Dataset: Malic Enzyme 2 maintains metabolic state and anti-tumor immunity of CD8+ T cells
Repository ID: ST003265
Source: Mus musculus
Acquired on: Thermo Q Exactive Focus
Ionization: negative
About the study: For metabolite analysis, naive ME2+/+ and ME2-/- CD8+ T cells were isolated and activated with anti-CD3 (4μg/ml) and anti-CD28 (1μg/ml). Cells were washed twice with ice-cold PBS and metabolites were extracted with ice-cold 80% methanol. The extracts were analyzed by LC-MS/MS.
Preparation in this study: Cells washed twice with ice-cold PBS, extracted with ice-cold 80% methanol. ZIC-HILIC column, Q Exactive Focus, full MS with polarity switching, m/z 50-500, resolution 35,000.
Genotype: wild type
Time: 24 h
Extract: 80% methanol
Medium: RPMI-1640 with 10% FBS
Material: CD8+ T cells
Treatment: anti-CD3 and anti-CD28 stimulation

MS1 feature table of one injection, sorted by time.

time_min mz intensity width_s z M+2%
14.68 796.876 1.0e6 12 - -
14.68 498.916 8.2e5 13 - -
14.68 785.927 7.9e5 13 - -
14.68 648.928 7.7e5 6 - -
14.68 254.927 7.1e5 9 - -
14.68 632.912 6.5e5 8 - -
14.68 738.898 5.8e5 9 - -
14.68 562.920 4.9e5 7 - -
14.70 621.921 2.2e6 6 - -
14.70 662.922 2.0e6 8 - -
14.70 536.934 1.8e6 14 - -
14.70 580.919 1.8e6 8 - -
14.70 938.901 1.8e6 14 - -
14.70 596.955 1.8e6 16 - -
14.70 633.455 1.5e6 11 - -
14.70 651.931 1.5e6 9 - -
14.70 651.889 1.4e6 7 - -
14.70 509.948 1.4e6 7 - -
14.70 652.950 1.4e6 14 - -
14.70 738.918 1.3e6 12 - -
14.70 611.948 1.3e6 6 - -
14.70 625.945 1.2e6 8 - -
14.70 143.992 1.1e6 23 - -
14.70 834.915 1.0e6 10 - -
14.70 236.031 8.4e5 7 - -
14.70 551.452 7.8e5 11 - -
14.70 673.913 7.8e5 14 - -
14.70 70.328 6.2e5 21 - -
14.70 837.920 6.1e5 11 - -
14.70 269.946 4.4e5 13 - -
14.72 259.971 2.3e6 7 - -
14.72 342.980 2.1e6 14 - -
14.72 715.960 2.1e6 26 - -
14.72 610.930 1.7e6 12 - -
14.72 820.921 1.6e6 8 - -
14.72 580.961 1.5e6 9 - -
14.72 570.947 1.4e6 7 - -
14.72 644.934 1.3e6 5 - -
14.72 527.880 1.2e6 6 - -
14.72 902.924 1.2e6 23 - -
14.72 340.016 1.1e6 8 - -
14.72 508.939 1.1e6 17 - -
14.72 744.925 1.1e6 12 - -
14.72 755.916 1.1e6 7 - -
14.72 498.958 9.7e5 10 - -
14.72 760.879 9.4e5 6 - -
14.72 372.928 9.2e5 12 - -
14.72 864.947 7.7e5 13 - -
14.72 614.913 6.1e5 9 - -
14.72 733.892 6.1e5 5 - -
14.72 796.920 5.9e5 9 - -
14.72 604.922 3.8e5 8 - -
14.74 618.938 2.2e6 18 - -
14.74 631.948 2.2e6 6 - -
14.74 112.986 1.5e6 23 - -
14.74 311.985 1.5e6 6 - -
14.74 363.956 1.5e6 6 - -
14.74 582.969 1.4e6 10 - -
14.74 693.951 1.3e6 17 - -
14.74 281.953 1.1e6 5 - -
14.74 674.455 1.1e6 22 - -
14.74 539.960 9.6e5 15 - -
14.74 248.997 9.4e5 45 - -
14.74 899.940 8.9e5 6 - -
14.74 447.996 8.0e5 5 - -
14.74 329.988 7.6e5 11 - -
14.74 276.992 5.6e5 9 - -
14.74 143.108 5.0e5 22 - -
14.74 826.928 4.6e5 8 - -
14.75 141.012 2.1e6 26 - -
14.75 736.017 1.6e6 9 - -
14.75 713.951 1.4e6 7 - -
14.75 818.020 1.4e6 7 - -
14.75 685.936 1.2e6 5 - -
14.75 703.924 1.1e6 9 - -
14.75 393.988 1.1e6 7 - -
14.75 529.999 1.1e6 6 - -
14.75 984.927 1.0e6 23 - -
14.75 900.023 9.6e5 5 - -
14.75 656.893 9.3e5 13 - -
14.75 694.006 8.8e5 7 - -
14.75 662.962 8.8e5 11 - -
14.75 802.475 7.0e5 6 - -
14.75 79.440 5.6e5 15 - -
14.77 656.957 1.6e6 16 - -
14.77 797.963 1.5e6 26 1 -
14.77 592.453 1.1e6 11 - -
14.77 737.468 7.3e5 11 - -
14.77 314.969 6.5e5 35 - -
14.77 142.996 6.2e5 10 - -
14.77 581.463 6.1e5 13 - -
14.79 697.958 2.2e6 21 - -
14.79 637.968 1.2e6 21 - -
14.79 849.942 8.5e5 13 2 -
14.79 523.002 8.4e5 17 - -
14.79 171.028 5.1e5 14 - -
14.79 942.915 4.0e5 10 - -
14.81 754.949 2.3e6 19 1 -
14.81 879.966 1.8e6 11 - -
14.81 734.953 1.4e6 10 - -
14.81 782.944 1.4e6 13 - -
14.81 767.939 1.2e6 16 - -
14.81 666.947 1.1e6 8 - -
14.81 615.955 8.0e5 17 - -
14.81 715.457 6.9e5 22 - -
14.83 633.957 2.4e6 24 - -
14.83 700.941 1.9e6 22 - -
14.83 623.970 1.9e6 22 - -
14.83 719.971 1.8e6 10 - -
14.83 305.011 1.4e6 7 - -
14.83 854.957 1.2e6 13 - -
14.83 775.954 1.1e6 14 - -
14.83 946.950 5.7e5 6 - -
14.83 600.972 4.4e5 11 - -
14.85 664.972 2.2e6 16 - -
14.85 836.952 1.9e6 31 - -
14.85 299.007 1.8e6 53 - -
14.85 918.956 1.7e6 17 1 -
14.85 604.476 1.3e6 15 - -
14.85 890.943 1.1e6 8 - -
14.85 756.459 9.5e5 22 - -
14.85 584.944 9.3e5 15 - -
14.85 760.972 7.9e5 16 - -
14.85 643.984 6.4e5 9 - -
14.85 472.038 6.1e5 14 - -
14.85 780.965 5.7e5 14 - -
14.85 768.440 5.2e5 8 - -
14.87 738.959 2.2e6 22 2 -
14.87 686.479 2.0e6 15 2 -
14.87 592.030 1.3e6 38 - -
14.87 758.956 9.5e5 9 - -
14.87 931.946 9.0e5 10 - -
14.87 174.993 6.4e5 7 - -
14.87 789.992 6.1e5 16 - -
14.87 446.955 6.0e5 11 - -
14.87 715.499 5.0e5 7 - -
14.89 456.018 1.8e6 38 - -
14.89 171.139 1.3e6 174 - -
14.89 545.017 1.1e6 39 - -
14.89 505.990 1.1e6 9 - -
14.89 82.004 1.0e6 15 - -
14.89 358.996 8.4e5 31 - -
14.89 798.004 7.9e5 14 - -
14.89 791.942 6.5e5 13 - -
14.89 891.988 6.5e5 8 - -
14.89 635.993 5.2e5 15 - -
14.89 954.042 5.1e5 8 - -
14.91 263.476 1.9e6 13 - -
14.91 861.964 1.7e6 19 - -
14.91 726.937 8.4e5 18 - -
14.91 803.964 7.4e5 19 - -
14.91 440.999 7.4e5 13 - -
14.91 797.461 6.8e5 16 - -
14.93 820.965 1.9e6 21 2 -
14.93 413.004 1.8e6 45 - -
14.93 387.010 1.7e6 15 - -
14.93 705.973 1.6e6 26 2 -
14.93 891.487 1.5e6 10 - -
14.93 947.034 1.5e6 32 - -
14.93 746.975 1.2e6 23 - -
14.93 808.941 1.2e6 22 - -
14.93 784.031 1.2e6 25 - -
14.93 943.968 1.1e6 26 - -
14.93 842.975 1.0e6 21 - -
14.93 907.980 1.0e6 29 - -
14.93 801.974 9.5e5 24 - -
14.93 774.978 9.4e5 18 - -
14.93 735.942 8.9e5 8 - -
14.93 684.488 8.1e5 11 - -
14.93 703.961 7.4e5 10 - -
14.93 693.978 6.8e5 26 - -
14.93 871.995 5.9e5 24 - -
14.94 727.480 1.9e6 17 2 -
14.94 631.957 1.9e6 11 - -
14.94 463.013 1.7e6 22 - -
14.94 426.023 1.7e6 13 - -
14.94 562.973 1.6e6 8 - -
14.94 931.986 1.5e6 29 2 -
14.94 809.483 1.5e6 16 - -
14.94 634.958 1.2e6 14 - -
14.94 825.977 1.2e6 27 - -
14.94 972.989 1.1e6 14 - -
14.94 873.945 1.1e6 16 - -
14.94 141.028 1.1e6 13 - -
14.94 837.958 9.8e5 29 - -
14.94 157.124 9.5e5 256 - -
14.94 970.995 9.1e5 39 - -
14.94 422.994 7.9e5 34 - -
14.94 862.466 7.8e5 30 - -
14.94 143.024 6.7e5 10 - -
14.96 779.961 2.0e6 26 - -
14.96 914.989 2.0e6 6 - -
14.96 850.485 1.3e6 35 - -
14.96 914.947 9.7e5 10 - -
14.96 903.467 9.6e5 26 - -
14.96 141.061 8.1e5 23 - -
14.96 813.955 7.8e5 21 - -
14.96 709.023 7.3e5 9 - -
14.96 155.033 6.3e5 29 - -
14.96 130.088 5.6e5 10 - -
